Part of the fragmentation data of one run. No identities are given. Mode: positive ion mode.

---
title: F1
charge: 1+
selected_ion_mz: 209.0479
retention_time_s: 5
productMz: [77.068, 115.970, 143.965, 203.938, 209.048]
i: [14.9, 15.7, 24.4, 100.0, 20.7]

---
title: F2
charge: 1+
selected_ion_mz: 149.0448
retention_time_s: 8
productMz: [73.047, 75.027, 79.949, 91.058, 93.037, 115.970, 116.967, 121.029, 121.039, 143.977, 149.045]
i: [25.0, 29.3, 11.7, 100.0, 51.2, 18.7, 12.3, 31.1, 7.6, 8.8, 46.1]

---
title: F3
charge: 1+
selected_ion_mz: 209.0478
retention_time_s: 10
productMz: [143.965, 181.985, 185.927, 203.938]
i: [20.4, 11.9, 23.6, 100.0]

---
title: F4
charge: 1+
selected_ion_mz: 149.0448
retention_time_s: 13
productMz: [65.039, 73.048, 75.027, 91.058, 93.037, 115.970, 116.967, 121.029, 121.039, 138.986, 149.045]
i: [10.5, 33.4, 23.3, 100.0, 40.0, 16.6, 12.3, 33.8, 10.1, 10.7, 58.9]

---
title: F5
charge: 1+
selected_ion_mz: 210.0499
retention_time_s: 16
productMz: [62.982, 77.969, 80.048, 111.075, 117.988, 118.996, 121.065, 146.019, 210.050]
i: [1.0, 2.1, 1.1, 1.0, 12.6, 2.6, 1.1, 48.6, 100.0]

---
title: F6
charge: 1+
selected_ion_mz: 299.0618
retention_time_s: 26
productMz: [86.097, 91.057, 152.057, 153.059, 181.017, 266.997, 283.029, 285.028, 299.062]
i: [16.7, 4.9, 23.1, 16.7, 4.7, 8.4, 17.5, 13.9, 100.0]

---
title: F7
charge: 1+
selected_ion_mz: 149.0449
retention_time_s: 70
productMz: [55.909, 65.039, 73.047, 75.027, 91.058, 93.037, 115.970, 121.028, 138.987, 149.044]
i: [8.2, 10.8, 41.6, 21.1, 100.0, 37.2, 20.3, 31.8, 10.7, 48.1]

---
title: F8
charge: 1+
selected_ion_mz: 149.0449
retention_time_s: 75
productMz: [55.035, 65.039, 73.047, 75.027, 91.058, 93.037, 115.970, 116.967, 119.139, 121.028, 121.039, 149.045]
i: [7.9, 12.3, 39.0, 32.2, 100.0, 49.1, 19.4, 11.2, 9.2, 44.9, 14.4, 47.0]

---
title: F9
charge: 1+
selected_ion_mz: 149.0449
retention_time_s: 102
productMz: [65.039, 73.047, 75.027, 79.949, 85.922, 91.058, 93.037, 115.970, 121.028, 121.038, 131.069, 138.986, 149.044]
i: [13.9, 33.3, 27.6, 12.6, 7.7, 100.0, 47.1, 31.4, 45.7, 12.8, 12.0, 7.8, 38.3]

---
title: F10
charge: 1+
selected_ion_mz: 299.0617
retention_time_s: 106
productMz: [66.981, 70.066, 73.047, 80.084, 86.097, 91.057, 108.991, 219.254, 232.058, 266.998, 281.052, 283.030, 285.029, 299.062]
i: [3.1, 7.8, 5.6, 3.2, 6.0, 5.7, 3.7, 25.0, 4.1, 7.4, 6.3, 22.8, 8.0, 100.0]

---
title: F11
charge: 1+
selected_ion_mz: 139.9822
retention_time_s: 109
productMz: [74.097, 80.946, 98.956, 116.966, 139.982]
i: [4.3, 19.8, 5.9, 100.0, 47.5]

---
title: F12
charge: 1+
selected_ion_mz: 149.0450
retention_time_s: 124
productMz: [69.957, 73.048, 75.026, 91.058, 93.037, 115.970, 116.966, 121.029, 138.986, 149.045]
i: [9.6, 44.9, 21.4, 100.0, 40.4, 18.0, 11.4, 47.5, 11.2, 45.4]

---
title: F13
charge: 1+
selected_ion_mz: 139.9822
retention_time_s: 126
productMz: [74.097, 80.946, 95.049, 98.956, 116.966, 139.982]
i: [6.2, 25.4, 2.1, 6.7, 100.0, 50.0]

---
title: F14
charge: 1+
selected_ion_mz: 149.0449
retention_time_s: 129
productMz: [51.940, 65.039, 73.047, 75.027, 79.950, 91.058, 93.037, 115.970, 121.028, 121.039, 149.044]
i: [7.0, 9.6, 44.0, 30.8, 7.7, 100.0, 56.1, 18.9, 34.8, 6.4, 63.3]

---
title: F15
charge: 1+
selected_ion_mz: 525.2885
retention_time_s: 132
productMz: [63.028, 70.066, 88.962, 135.050, 196.928, 205.925, 211.155, 525.287]
i: [3.7, 8.2, 4.6, 4.2, 4.0, 3.6, 4.0, 100.0]

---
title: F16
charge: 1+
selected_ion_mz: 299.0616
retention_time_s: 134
productMz: [70.066, 73.033, 74.004, 81.875, 102.111, 220.962, 220.988, 281.050, 283.028, 285.027, 299.060]
i: [8.3, 5.0, 3.8, 3.8, 4.4, 14.1, 10.2, 8.7, 21.9, 13.4, 100.0]

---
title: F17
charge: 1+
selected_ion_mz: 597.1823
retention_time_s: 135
productMz: [70.065, 140.017, 158.825, 245.850, 297.071, 303.305, 327.079, 342.082, 343.029, 343.077, 353.060, 371.070, 569.184]
i: [4.2, 3.2, 2.8, 2.7, 3.2, 2.7, 3.0, 3.4, 3.4, 100.0, 12.0, 6.1, 11.3]

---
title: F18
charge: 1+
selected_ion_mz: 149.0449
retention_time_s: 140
productMz: [65.039, 73.047, 75.027, 91.058, 93.038, 115.970, 121.029, 121.039, 121.065, 149.045]
i: [14.4, 31.3, 29.0, 100.0, 51.8, 17.9, 35.3, 10.0, 10.2, 53.0]

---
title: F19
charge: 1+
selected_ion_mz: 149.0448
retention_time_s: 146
productMz: [52.074, 65.039, 73.048, 73.051, 75.027, 91.058, 93.037, 100.984, 115.970, 116.966, 121.028, 121.039, 149.045]
i: [10.0, 18.2, 46.4, 9.6, 28.9, 100.0, 58.5, 9.4, 12.1, 13.9, 52.7, 15.9, 60.8]

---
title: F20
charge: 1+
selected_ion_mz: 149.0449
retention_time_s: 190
productMz: [51.931, 73.047, 75.027, 91.058, 93.037, 93.070, 115.970, 121.028, 121.038, 149.045]
i: [10.4, 34.9, 24.8, 100.0, 60.3, 11.2, 18.6, 66.6, 15.2, 57.5]

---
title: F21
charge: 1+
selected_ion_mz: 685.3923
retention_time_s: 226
productMz: [55.055, 70.066, 72.081, 74.097, 218.909, 218.936, 227.139, 263.139, 303.319, 303.352, 360.191]
i: [5.7, 100.0, 62.9, 5.0, 29.5, 11.0, 15.5, 89.6, 6.6, 6.0, 91.5]

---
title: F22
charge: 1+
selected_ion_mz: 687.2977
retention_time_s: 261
productMz: [70.066, 169.047, 218.147, 235.824, 301.050, 303.069, 303.329, 407.220, 409.232, 521.159, 669.285, 687.298]
i: [8.7, 6.6, 41.6, 4.7, 5.4, 87.7, 6.2, 50.3, 23.1, 5.5, 25.1, 100.0]

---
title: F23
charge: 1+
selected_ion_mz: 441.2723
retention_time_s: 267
productMz: [87.960, 223.243, 290.173, 349.209, 382.235, 423.265, 424.243, 441.272]
i: [3.0, 6.3, 13.1, 14.4, 66.3, 3.5, 4.7, 100.0]

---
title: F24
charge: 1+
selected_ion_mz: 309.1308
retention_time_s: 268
productMz: [53.892, 79.975, 121.039, 178.045, 218.235, 218.262, 303.335, 309.130]
i: [5.3, 4.6, 4.2, 4.6, 19.3, 28.9, 7.4, 100.0]

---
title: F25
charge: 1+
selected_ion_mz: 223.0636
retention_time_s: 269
productMz: [58.067, 73.048, 91.058, 93.055, 167.085, 181.101, 195.117, 207.033, 208.123, 223.063]
i: [27.8, 33.3, 100.0, 44.7, 30.0, 50.6, 62.7, 48.5, 41.1, 95.4]

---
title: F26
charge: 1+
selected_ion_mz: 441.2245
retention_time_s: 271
productMz: [70.066, 188.071, 198.222, 275.090, 285.255, 303.326, 329.172, 374.690, 441.224]
i: [2.5, 3.2, 6.0, 12.2, 3.4, 4.2, 3.4, 2.2, 100.0]

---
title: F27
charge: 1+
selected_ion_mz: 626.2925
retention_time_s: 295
productMz: [59.929, 70.066, 132.169, 142.047, 187.829, 217.120, 242.063, 303.327, 407.159, 407.218, 596.190]
i: [4.8, 12.0, 4.1, 4.6, 4.2, 6.0, 21.9, 5.9, 8.6, 100.0, 4.2]

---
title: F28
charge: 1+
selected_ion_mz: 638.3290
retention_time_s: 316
productMz: [55.953, 136.157, 141.015, 166.169, 254.100, 363.192, 407.219, 470.691, 570.780]
i: [3.5, 3.8, 5.4, 3.5, 54.5, 5.9, 100.0, 3.6, 4.4]

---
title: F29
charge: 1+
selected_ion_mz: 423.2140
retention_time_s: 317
productMz: [65.964, 191.067, 213.087, 232.869, 233.115, 303.319, 303.354, 423.214]
i: [3.8, 4.3, 4.6, 4.8, 14.7, 15.0, 4.6, 100.0]

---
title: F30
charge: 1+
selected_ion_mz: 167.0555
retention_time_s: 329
productMz: [50.049, 74.985, 95.049, 103.098, 103.985, 121.084, 167.055]
i: [37.6, 40.7, 48.9, 46.9, 46.5, 85.6, 100.0]

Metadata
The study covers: Botrytis cinerea, Bacillus subtilis
Acquired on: Q Exactive HF
Study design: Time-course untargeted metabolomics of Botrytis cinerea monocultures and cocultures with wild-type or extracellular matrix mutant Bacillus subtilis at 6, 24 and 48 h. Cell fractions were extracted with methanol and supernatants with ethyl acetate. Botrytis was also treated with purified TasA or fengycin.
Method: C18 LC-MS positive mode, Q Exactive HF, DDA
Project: Botrytis-Bacillus - Interaction
MassIVE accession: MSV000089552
